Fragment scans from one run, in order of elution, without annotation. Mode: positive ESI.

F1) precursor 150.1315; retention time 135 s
(92.9064 10),(104.0139 15),(108.9027 10),
(116.9377 12),(120.0793 12),(122.0872 9),
(134.0952 56),(134.9477 16),(135.1033 100),
(136.1038 29),(136.9340 10)

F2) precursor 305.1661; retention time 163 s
(95.0459 84),(109.0587 80),(128.0338 82),
(129.0627 93),(130.0481 80),(138.8998 97),
(162.0532 80),(163.0301 100),(181.9899 93),
(184.8984 85),(199.9104 75),(207.0615 89),
(216.0316 100),(222.9991 92),(225.0456 74),
(234.8869 87),(241.8711 77),(242.9247 92),
(243.9276 90),(250.9841 87),(280.9330 82),
(294.1581 74)

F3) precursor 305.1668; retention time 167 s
(105.0702 66),(111.0715 75),(118.0597 68),
(125.0675 64),(129.0990 71),(133.0957 81),
(136.0717 65),(149.0910 82),(162.9311 79),
(163.0201 69),(176.0653 90),(187.0562 100),
(198.9129 88),(199.0504 68),(200.8515 65),
(204.8766 82),(215.0617 90),(225.1144 70),
(242.9838 97),(248.8480 71),(257.9896 71),
(269.8956 71)

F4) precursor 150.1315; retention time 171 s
(58.0125 8),(92.0452 5),(103.0531 5),
(104.0504 6),(107.0667 7),(107.0868 6),
(116.0569 5),(116.9333 9),(118.0767 5),
(119.0736 8),(120.0793 27),(121.0830 7),
(133.0861 6),(134.0568 6),(134.0934 61),
(134.9754 5),(135.1033 100),(136.1053 13),
(138.0938 5)

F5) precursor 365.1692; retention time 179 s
(125.0693 18),(140.0794 17),(146.9814 21),
(152.0699 18),(157.0803 22),(164.0426 44),
(167.9967 17),(169.1310 20),(181.0456 18),
(189.9245 17),(211.9812 19),(229.0942 20),
(231.9127 17),(232.9352 17),(248.9370 27),
(256.1841 21),(261.9701 100),(290.9546 20),
(295.1993 18),(297.9927 17),(318.0051 24),
(347.1635 27)

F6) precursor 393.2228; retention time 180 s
(91.0588 51),(124.0764 62),(130.0909 67),
(130.1068 52),(134.0268 52),(136.0666 57),
(149.0225 54),(163.9611 78),(164.0350 61),
(203.1023 61),(205.0719 69),(209.1195 64),
(216.9184 69),(218.0836 100),(232.0977 63),
(236.1080 56),(245.1190 68),(269.0650 59),
(298.1303 61),(359.2483 52),(365.0505 52),
(383.2191 62)

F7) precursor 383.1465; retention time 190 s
(121.0273 91),(122.0354 19),(149.1293 19),
(153.0555 17),(157.0725 41),(173.0905 22),
(177.1013 18),(186.1691 20),(199.0940 39),
(200.1024 22),(226.9956 22),(227.0898 41),
(244.0912 21),(245.0996 100),(246.1006 28),
(257.9965 21),(277.8550 17),(280.9721 20),
(304.2087 17),(312.1148 17),(339.1851 19),
(348.0794 19)

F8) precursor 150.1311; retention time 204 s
(63.0796 3),(91.0543 9),(95.0712 9),
(103.0541 12),(117.0690 11),(120.0781 16),
(121.0822 10),(122.0960 7),(132.0780 8),
(134.0941 44),(134.9362 11),(135.1018 100),
(136.1087 30)

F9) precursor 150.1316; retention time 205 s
(93.0563 7),(97.1139 7),(106.0690 9),
(107.0695 14),(108.0986 5),(116.9271 3),
(118.0597 6),(118.0791 6),(119.0695 8),
(120.0797 27),(121.0914 8),(134.0947 49),
(134.9411 5),(135.1035 100),(136.1042 9),
(143.0015 5)

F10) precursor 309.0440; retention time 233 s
(114.1267 8),(160.0754 8),(161.0835 13),
(168.0652 14),(173.0677 51),(184.0840 8),
(188.0921 100),(202.9409 5),(212.0821 5),
(213.0862 14),(236.9589 5),(251.9917 11),
(253.9836 6),(267.0095 23),(268.0220 6),
(269.0054 20),(276.9827 48),(277.9805 10),
(278.9799 54),(292.0062 12),(293.0132 7),
(294.0056 29)

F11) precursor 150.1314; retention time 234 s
(93.0718 5),(104.0548 5),(106.0128 4),
(107.0687 4),(107.0851 6),(108.0822 3),
(115.9523 5),(118.0706 5),(120.0802 21),
(121.0892 5),(122.1073 2),(134.0948 45),
(134.8534 4),(135.1041 100),(135.1424 5),
(136.0354 3),(136.1060 11),(137.1115 4),
(150.1289 21)

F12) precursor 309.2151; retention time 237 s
(107.0862 9),(109.1002 100),(110.1108 10),
(111.0802 13),(113.0243 9),(121.1025 9),
(127.1090 17),(143.0825 10),(145.9991 9),
(147.0784 10),(149.0059 10),(150.9362 9),
(160.0631 12),(173.0127 10),(187.0861 10),
(188.0264 10),(189.1306 9),(193.9174 11),
(196.9724 10),(197.0115 9),(224.0645 9),
(294.2197 14)

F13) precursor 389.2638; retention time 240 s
(106.0660 59),(143.0872 83),(151.1343 60),
(155.0322 64),(163.0099 52),(173.0781 61),
(210.9574 69),(213.0467 87),(223.0765 77),
(247.9540 50),(252.0163 52),(260.9405 100),
(270.0460 70),(273.1074 89),(276.2296 56),
(277.9158 61),(323.1539 53),(353.2129 50),
(359.1625 56),(361.2097 50),(367.0392 60),
(378.1063 58)

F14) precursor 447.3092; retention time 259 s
(108.9568 73),(110.0585 72),(143.0014 100),
(149.0179 65),(157.0382 78),(158.9645 72),
(160.9833 80),(181.9791 72),(183.0438 85),
(183.9793 85),(224.9320 66),(251.1038 63),
(274.9045 76),(277.0833 63),(285.1349 65),
(313.2031 80),(328.0375 67),(328.0952 66),
(334.2049 100),(336.8808 67),(345.1351 75),
(445.2244 99)

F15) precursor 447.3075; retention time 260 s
(125.0923 96),(129.0496 77),(133.0662 63),
(137.0792 89),(186.9017 76),(193.1290 89),
(200.0828 65),(202.0724 62),(207.0537 63),
(272.0817 63),(274.1077 70),(275.8568 100),
(293.1634 69),(304.0234 65),(311.0280 62),
(312.1381 59),(319.1141 89),(333.9917 77),
(375.0333 69),(377.9644 61),(389.1545 69),
(411.2655 63)

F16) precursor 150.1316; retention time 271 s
(53.0317 7),(95.0734 7),(96.9943 6),
(102.9493 6),(104.0020 5),(105.0682 6),
(106.0619 9),(107.0830 4),(108.0766 7),
(116.0616 4),(116.9267 6),(117.0520 6),
(118.0645 4),(120.0804 44),(121.0820 6),
(128.0587 6),(134.0950 94),(135.1026 100),
(136.1057 16),(136.8691 4),(140.9220 5),
(148.1085 5)

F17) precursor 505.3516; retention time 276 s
(107.9659 77),(109.0627 67),(126.0999 84),
(136.0529 98),(178.1042 69),(224.0969 100),
(241.1873 69),(249.0391 83),(273.2043 70),
(290.8867 89),(318.0859 87),(322.1345 72),
(324.0842 91),(344.9908 94),(346.0229 69),
(365.9870 81),(372.1541 69),(372.8878 78),
(377.1813 81),(387.1960 72),(388.2972 83),
(453.3386 75)

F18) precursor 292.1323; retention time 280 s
(105.0686 28),(107.0477 24),(107.0827 34),
(109.0985 25),(119.0149 31),(137.0014 27),
(161.0688 27),(173.0043 25),(188.0696 24),
(191.1498 29),(197.1171 25),(200.0872 30),
(209.1022 27),(235.1255 25),(244.1323 100),
(248.1633 27),(251.0825 25),(253.0846 25),
(253.1304 57),(256.7260 28),(262.1350 50),
(271.0764 25)

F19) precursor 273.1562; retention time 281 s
(97.0626 25),(107.0870 29),(113.9840 31),
(128.0717 24),(133.1050 24),(161.1286 31),
(195.0981 24),(213.1249 54),(222.1275 33),
(226.1221 31),(231.1386 41),(235.1265 62),
(244.1267 100),(245.1315 28),(253.1314 57),
(271.1803 45)

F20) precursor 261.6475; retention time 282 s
(107.0807 51),(120.0267 74),(151.0043 54),
(161.0235 56),(167.0669 52),(167.9840 100),
(168.0841 68),(175.0286 59),(178.9098 52),
(192.0066 86),(197.1284 59),(199.1033 96),
(201.0767 69),(204.9274 52),(206.9352 75),
(210.9771 57),(212.0336 74),(218.9368 80),
(221.0474 53),(229.0998 74),(239.8969 53),
(253.0626 74)

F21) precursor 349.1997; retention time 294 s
(78.9566 9),(93.0696 10),(101.9500 11),
(117.0712 15),(133.0977 9),(136.0854 30),
(144.0791 10),(151.1087 16),(152.0898 9),
(152.1168 11),(166.0939 29),(173.8852 10),
(180.1119 46),(181.1185 100),(181.1645 10),
(184.0899 10),(194.9328 10),(237.0052 11),
(237.1155 9),(253.1008 10),(316.1615 12),
(318.8886 9)

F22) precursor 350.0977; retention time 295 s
(56.9461 9),(103.0584 8),(111.0464 6),
(119.0458 6),(119.0827 6),(143.0826 8),
(149.0717 7),(151.1067 12),(152.0920 7),
(153.0921 9),(162.1042 7),(163.1117 6),
(166.0936 32),(167.0778 6),(180.1092 31),
(181.1189 100),(182.1295 13),(222.1918 10),
(276.1042 9),(277.1005 7),(324.1532 7),
(343.2012 6)

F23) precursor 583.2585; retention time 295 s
(134.0961 100),(135.0975 22),(203.1145 14),
(214.9828 15),(216.9794 20),(242.9748 58),
(243.9809 14),(244.9753 36),(329.0411 12),
(355.1986 11),(381.0234 15),(383.0125 28),
(395.7220 12),(404.2286 11),(407.2263 11),
(409.6558 11),(418.2481 12),(421.7599 11),
(438.2423 16),(485.1738 12),(493.6890 11),
(550.2410 11)

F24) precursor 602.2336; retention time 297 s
(213.0815 78),(221.1811 83),(261.1108 92),
(384.9402 71),(431.2082 67),(446.2355 78),
(470.2274 71),(484.8181 69),(487.9656 71),
(489.1661 69),(500.0855 70),(507.2318 72),
(510.5721 70),(516.2538 78),(524.3619 72),
(539.8049 85),(576.2210 71),(586.2131 74),
(592.1937 100),(592.2216 80),(592.7025 70),
(595.2170 86)

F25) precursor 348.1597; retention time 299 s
(80.0838 16),(105.0705 10),(127.0274 13),
(130.0860 100),(131.0857 12),(133.0961 11),
(142.9520 10),(169.0674 14),(178.1290 14),
(181.1198 11),(189.0847 10),(197.0512 11),
(197.0876 14),(197.9238 9),(219.1501 11),
(220.9954 12),(226.2123 11),(236.1370 10),
(247.2189 12),(253.9671 13),(287.9864 12),
(291.0714 10)

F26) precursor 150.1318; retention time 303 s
(62.9055 3),(92.0588 5),(104.0648 5),
(106.0660 3),(107.0730 12),(108.0841 4),
(115.0538 3),(116.0615 3),(116.9271 3),
(117.0563 4),(117.0735 4),(118.0690 4),
(119.0705 5),(120.0795 30),(121.0797 5),
(122.0962 7),(123.1010 4),(132.0804 3),
(134.0953 73),(135.1025 100),(136.1046 7),
(148.1172 8)

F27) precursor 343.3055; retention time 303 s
(100.1118 18),(110.9729 14),(133.1048 15),
(142.0772 14),(144.0888 17),(150.0597 17),
(154.0524 13),(155.0842 20),(165.0208 12),
(173.0100 12),(183.1166 12),(183.1739 38),
(186.9173 13),(206.1061 15),(206.9209 12),
(223.9155 12),(240.2323 100),(241.2378 21),
(242.2428 17),(253.1676 15),(264.0649 12),
(317.2137 12)

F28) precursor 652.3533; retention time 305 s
(182.9929 98),(233.0727 76),(294.0628 73),
(326.2238 64),(333.1656 82),(357.1288 71),
(359.1212 71),(392.2100 67),(393.2275 70),
(397.0571 70),(399.0782 70),(424.0966 67),
(448.2140 71),(450.8766 86),(495.3039 67),
(541.2443 100),(557.2703 71),(608.3013 74),
(615.1038 68),(619.2471 77),(645.1315 79),
(650.3791 67)

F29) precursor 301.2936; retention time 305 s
(93.0756 5),(95.0559 4),(95.0853 10),
(109.0991 12),(112.9884 6),(123.1209 6),
(155.0843 4),(160.9355 4),(165.1616 5),
(177.1312 5),(180.0915 5),(180.9766 5),
(183.0952 7),(183.1705 19),(184.1767 5),
(201.0829 4),(235.0641 6),(238.9368 5),
(240.2307 100),(241.2334 18),(242.2336 9),
(244.9235 6)

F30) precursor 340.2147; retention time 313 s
(105.0824 9),(119.0804 12),(130.0851 100),
(131.0880 11),(132.0941 9),(149.0934 9),
(160.9253 8),(171.1434 9),(175.0658 8),
(180.9363 10),(185.0906 10),(210.1026 9),
(214.1461 11),(222.1233 9),(241.9176 8),
(250.1147 11),(260.8922 9),(280.2597 9),
(304.8870 10),(314.2220 10),(320.0522 9),
(331.0292 10)

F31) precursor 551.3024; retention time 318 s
(91.9803 100),(133.0631 71),(137.0526 78),
(169.0456 73),(188.9056 70),(198.0513 67),
(198.1270 90),(204.0961 67),(208.1650 89),
(209.0676 78),(256.0917 66),(280.1256 73),
(288.9174 85),(297.2202 66),(302.8600 74),
(346.1852 86),(421.1860 86),(441.2912 73),
(457.2319 77),(473.2216 66),(516.2751 75),
(541.6498 75)

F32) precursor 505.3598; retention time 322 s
(132.9897 6),(137.0598 7),(137.1157 8),
(147.0805 7),(151.0973 8),(160.9881 9),
(183.0759 9),(251.1004 7),(267.0189 7),
(293.1413 9),(333.2083 7),(384.2095 8),
(388.2460 7),(396.2910 8),(420.6761 7),
(473.3172 100),(473.3953 7),(473.5252 8),
(474.3251 16),(475.3329 8),(490.2310 9),
(502.3123 8)

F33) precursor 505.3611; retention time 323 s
(97.0665 9),(137.0572 10),(158.9649 10),
(179.1012 10),(181.0937 8),(216.9884 10),
(247.0231 12),(293.0624 9),(328.2529 9),
(329.2091 9),(331.1620 9),(371.3742 10),
(375.1154 12),(381.1915 10),(391.1448 9),
(392.8431 9),(421.2388 12),(424.6729 9),
(473.3168 100),(474.3161 49),(475.3163 31),
(477.9347 9)

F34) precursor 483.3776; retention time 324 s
(113.0439 7),(119.0866 12),(122.9485 7),
(129.0738 6),(145.0697 9),(153.0670 10),
(163.0722 7),(165.1253 7),(171.0802 9),
(197.1989 17),(198.1990 7),(216.1015 7),
(267.1035 7),(280.7325 7),(281.2568 100),
(282.2623 16),(309.9251 6),(348.9312 6),
(394.2839 6),(451.3364 74),(452.3385 27),
(453.3299 9)

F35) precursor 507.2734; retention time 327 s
(104.1055 56),(121.1044 50),(123.0371 46),
(136.0369 55),(136.0833 50),(189.1416 56),
(198.9578 46),(223.0915 74),(231.1988 53),
(235.1373 56),(284.8464 56),(288.9306 100),
(300.0898 62),(304.2413 54),(320.2840 52),
(338.1318 47),(352.0769 54),(359.1476 48),
(372.3891 52),(405.2325 49),(450.0572 60),
(473.3146 49)

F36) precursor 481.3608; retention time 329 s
(110.0667 9),(111.0250 69),(112.0266 10),
(127.0558 10),(135.0790 14),(136.0806 10),
(163.1543 10),(169.0587 10),(170.0642 11),
(223.0789 11),(281.2555 100),(282.2602 18),
(326.2623 10),(335.2239 10),(365.2625 25),
(366.1313 13),(366.2664 13),(367.2689 10),
(391.2676 23),(391.2945 24),(449.3268 21),
(451.3292 15)

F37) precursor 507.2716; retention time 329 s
(94.0706 69),(107.9639 78),(128.0560 72),
(158.9617 96),(164.0656 67),(167.0952 73),
(207.1012 75),(211.0956 85),(245.1939 69),
(269.1107 69),(294.1302 90),(296.2263 88),
(305.9158 82),(321.2490 81),(346.0558 72),
(351.2025 72),(371.2520 78),(418.8325 78),
(419.3137 72),(445.2597 69),(479.2459 70),
(489.4291 100)

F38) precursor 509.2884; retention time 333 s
(142.9399 49),(167.0804 53),(203.0477 100),
(210.0827 51),(213.0237 51),(227.8882 51),
(238.1317 73),(251.0792 56),(252.0135 48),
(259.0878 54),(279.1085 68),(289.9141 60),
(290.1921 52),(292.9481 55),(308.1768 49),
(348.1596 67),(373.2771 54),(415.2782 67),
(417.2556 54),(423.2818 60),(423.8020 67),
(423.8389 53)

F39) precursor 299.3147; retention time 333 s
(90.9681 18),(95.0789 15),(96.0910 15),
(105.0663 13),(109.1002 16),(119.0892 19),
(123.0747 15),(133.0981 13),(145.0462 19),
(157.1010 14),(163.1066 13),(183.0738 13),
(192.0928 14),(197.0872 16),(211.2034 28),
(268.2628 100),(269.2097 14),(269.2600 21),
(282.2791 15),(283.2799 15),(297.0878 13),
(297.3039 18)

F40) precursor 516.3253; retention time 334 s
(104.1074 56),(107.9661 14),(153.1200 13),
(184.0723 100),(185.0750 13),(191.0346 11),
(222.0964 12),(247.1771 10),(249.0612 13),
(258.1044 15),(273.1188 15),(324.2062 12),
(333.2341 10),(334.2631 13),(354.2718 12),
(403.0074 10),(404.1308 12),(447.1058 11),
(455.3071 11),(502.7634 11),(513.3681 11),
(514.3471 10)

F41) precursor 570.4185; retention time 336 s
(100.1109 36),(136.0647 17),(139.1111 15),
(146.1152 100),(147.1115 19),(149.0919 19),
(163.1420 17),(191.1449 18),(195.1356 25),
(199.0953 23),(261.1542 16),(287.2447 18),
(288.2456 16),(315.2037 16),(340.2245 18),
(357.0986 15),(393.1524 16),(398.2476 19),
(432.6685 15),(483.2595 17),(550.3245 16),
(552.3901 40)

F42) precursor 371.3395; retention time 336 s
(110.1067 11),(117.0564 12),(145.0173 9),
(145.9775 12),(159.1152 10),(175.0290 10),
(183.0817 10),(193.1975 11),(201.9304 10),
(204.0855 11),(206.1062 10),(206.9271 10),
(268.2601 100),(269.2686 18),(270.2726 9),
(279.1780 10),(288.1476 11),(320.1592 10),
(322.1618 12),(332.1455 10),(337.1689 12),
(354.1833 21)

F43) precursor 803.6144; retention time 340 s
(109.0984 14),(149.0960 16),(177.1233 15),
(226.9578 16),(297.2444 14),(315.2393 16),
(319.2556 16),(331.2904 16),(387.2223 14),
(391.2530 17),(437.2010 100),(438.2001 28),
(599.4559 25),(617.4905 16),(635.5005 30),
(653.5241 20),(654.4954 14),(671.5292 17),
(673.5489 14),(708.5571 14),(714.1572 16),
(785.6238 15)

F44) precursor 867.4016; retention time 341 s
(159.9801 8),(251.0474 5),(292.1547 7),
(305.1479 6),(379.1947 5),(407.3064 6),
(421.1590 6),(437.1849 10),(453.1702 100),
(454.1765 33),(455.1627 20),(456.1794 6),
(457.7700 6),(460.8453 7),(540.3603 6),
(576.8618 6),(613.8311 7),(668.7638 6),
(671.8347 6),(820.2357 7),(845.3735 7),
(865.4899 7)

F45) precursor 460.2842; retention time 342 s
(97.9394 15),(103.0543 18),(104.0588 14),
(119.0849 100),(120.0903 17),(135.0795 31),
(147.0737 23),(149.0206 20),(156.0275 17),
(160.0279 15),(175.1080 17),(203.0718 14),
(221.9870 16),(233.0880 16),(235.1526 18),
(275.1480 18),(327.8614 17),(328.9073 15),
(351.1476 16),(355.1570 14),(356.9972 16),
(391.8435 20)

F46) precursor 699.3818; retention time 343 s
(109.1002 80),(184.1088 70),(282.9177 83),
(288.9193 89),(288.9449 72),(300.9414 84),
(368.9246 78),(369.1578 87),(373.9031 87),
(377.1659 78),(381.2119 95),(405.2557 89),
(437.1940 84),(468.8598 80),(477.8575 70),
(500.8328 75),(537.3055 100),(615.0483 75),
(615.2853 89),(624.0641 69),(657.3192 98),
(665.3802 70)

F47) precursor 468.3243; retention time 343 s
(104.1048 42),(124.9977 11),(163.0376 9),
(184.0698 100),(194.9355 10),(197.1145 11),
(199.0304 10),(222.0785 9),(258.1090 10),
(285.2397 10),(304.7963 9),(311.0651 10),
(319.1514 11),(321.9417 13),(330.2073 10),
(341.2085 10),(347.9655 12),(352.9132 9),
(381.1749 11),(392.2328 12),(421.2031 11),
(447.2782 11)

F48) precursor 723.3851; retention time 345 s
(109.1042 16),(121.0952 15),(132.9828 18),
(133.0953 18),(173.1352 13),(261.0651 15),
(284.1405 13),(284.1673 13),(288.1703 12),
(313.0616 18),(357.1991 16),(387.2072 12),
(437.1941 26),(477.8612 12),(518.2443 12),
(539.7665 17),(586.8307 12),(638.3936 17),
(700.9674 17),(704.5391 12),(721.4164 16),
(723.3759 100)

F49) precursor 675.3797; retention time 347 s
(93.0926 50),(109.1000 60),(167.1003 47),
(175.9539 50),(185.0956 56),(200.9489 50),
(286.1842 60),(310.1353 62),(316.2638 50),
(323.0922 53),(365.2331 55),(391.1453 54),
(506.2719 52),(513.2953 50),(526.8154 54),
(567.2146 100),(573.2348 87),(633.1849 51),
(637.2227 54),(655.4167 66),(659.3458 55),
(672.4932 50)

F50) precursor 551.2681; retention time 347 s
(113.0981 12),(120.0790 14),(133.0264 15),
(145.1703 16),(155.1037 15),(194.9353 13),
(207.0639 13),(214.0553 13),(230.9914 12),
(249.0057 28),(286.1756 60),(290.1630 15),
(295.1824 13),(304.1882 14),(325.2338 100),
(326.2410 14),(341.0418 15),(367.2480 12),
(453.2788 13),(513.3448 13),(548.2380 16),
(551.2612 13)

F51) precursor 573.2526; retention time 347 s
(131.0779 80),(136.0156 93),(155.0095 80),
(156.0768 70),(163.1086 74),(177.0909 83),
(243.9302 100),(286.1660 80),(286.6892 70),
(286.9690 70),(303.0958 87),(311.2684 86),
(312.2544 100),(320.1939 77),(335.2166 83),
(338.3064 90),(347.2119 88),(352.1766 71),
(373.1565 91),(385.1931 71),(415.8162 91),
(425.1042 86)

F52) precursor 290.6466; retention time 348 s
(92.0587 15),(98.9760 16),(104.1078 100),
(105.0007 19),(105.1129 15),(123.0877 18),
(130.0208 18),(131.0007 16),(133.1070 20),
(138.9091 21),(161.1499 16),(163.9512 19),
(167.0440 15),(180.9536 21),(184.0697 60),
(192.9539 33),(198.9616 17),(213.9508 16),
(228.9781 17),(240.0966 28),(243.1758 21),
(271.1728 17)

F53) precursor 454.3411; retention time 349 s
(96.0888 16),(104.1056 60),(107.0829 18),
(107.9640 22),(111.1133 19),(118.0596 21),
(125.0005 16),(135.1157 18),(140.0679 16),
(184.0733 16),(185.0525 17),(203.1338 20),
(222.0905 16),(280.2630 18),(299.2521 16),
(300.2582 19),(311.2584 100),(312.2505 21),
(312.9319 17),(337.0707 16),(372.8610 19),
(413.1830 17)

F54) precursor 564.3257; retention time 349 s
(104.1070 35),(105.1090 10),(146.9806 20),
(147.1171 11),(150.1232 12),(171.1149 9),
(176.9935 12),(217.1243 9),(226.9427 10),
(251.1042 10),(257.0396 10),(269.0855 10),
(288.9219 9),(302.1032 9),(340.1660 11),
(359.2596 12),(461.0291 9),(487.2229 9),
(505.2314 100),(506.2361 19),(524.2941 10),
(561.3559 11)

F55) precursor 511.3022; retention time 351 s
(91.0591 39),(105.0750 33),(117.0671 35),
(121.1021 35),(133.0658 30),(147.1142 47),
(149.0991 38),(161.1333 52),(173.1291 29),
(175.1500 40),(185.1336 32),(201.1053 30),
(201.1251 29),(231.2107 32),(259.2022 100),
(260.2115 49),(277.2260 31),(296.1378 30),
(357.0759 30),(410.2677 30),(461.2893 29),
(509.2843 53)

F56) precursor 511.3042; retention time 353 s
(94.0765 94),(95.0112 63),(105.0703 71),
(131.0827 66),(137.1299 64),(156.9485 68),
(157.1006 64),(159.0699 68),(162.1216 68),
(163.1444 66),(175.1490 68),(178.1309 63),
(188.9170 64),(193.1531 63),(241.1986 100),
(259.0501 64),(259.2091 64),(267.1981 70),
(324.1525 72),(329.1126 67),(372.2196 64),
(509.1877 82)

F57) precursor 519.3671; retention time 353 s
(104.1079 100),(157.0507 72),(184.0738 56),
(194.9301 63),(230.0953 77),(236.1490 83),
(242.9153 56),(257.1413 64),(276.1268 55),
(305.9094 69),(316.1714 53),(316.7494 60),
(320.8965 62),(323.1536 59),(344.3001 57),
(358.2914 59),(364.3177 60),(366.2271 60),
(409.2639 55),(450.3522 54),(487.0465 55),
(517.2672 54)

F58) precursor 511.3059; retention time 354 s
(133.1081 100),(147.1118 60),(157.0978 47),
(161.1022 49),(163.1543 54),(172.0919 56),
(173.1300 49),(194.9992 48),(199.1425 48),
(217.1118 48),(220.9260 53),(222.1821 46),
(224.1085 51),(231.1729 42),(236.1936 51),
(271.0764 55),(280.1693 86),(306.9295 49),
(425.2755 48),(426.2744 43),(437.1913 50),
(473.0919 46)

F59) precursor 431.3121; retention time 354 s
(107.9618 60),(126.0863 71),(147.1151 82),
(153.0926 82),(165.1380 64),(166.0754 59),
(187.0937 75),(188.0532 100),(196.0484 79),
(197.1227 86),(228.9220 66),(231.0226 100),
(252.1072 74),(281.1125 73),(300.0785 61),
(311.1454 75),(311.2683 70),(315.2664 60),
(325.8777 81),(388.1203 69),(429.1721 65),
(429.3617 66)

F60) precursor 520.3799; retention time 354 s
(144.0977 94),(184.0733 55),(224.9346 67),
(235.1518 63),(236.1496 100),(253.1480 69),
(262.0661 64),(278.1904 62),(279.1107 74),
(286.8711 64),(290.9779 55),(297.1552 69),
(301.0998 69),(321.0955 60),(381.9773 70),
(395.0200 69),(401.1988 57),(415.2764 64),
(439.2393 79),(443.2419 58),(500.3112 57),
(517.3814 66)

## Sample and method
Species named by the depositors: Scleractinia
MS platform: maXis
Preparation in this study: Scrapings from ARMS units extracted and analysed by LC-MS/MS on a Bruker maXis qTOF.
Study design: Scrapings from autonomous reef monitoring structures (ARMS) deployed around Papua New Guinea along a known pH gradient were profiled by LC-MS. The study aims to relate the metabolomes of the reef communities to the pH gradient.
Setting: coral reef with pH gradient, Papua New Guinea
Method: maXis qTOF LC-MS
Material: ARMS unit scrapings
Data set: Papua New Guinea pH gradient ARMS
Repository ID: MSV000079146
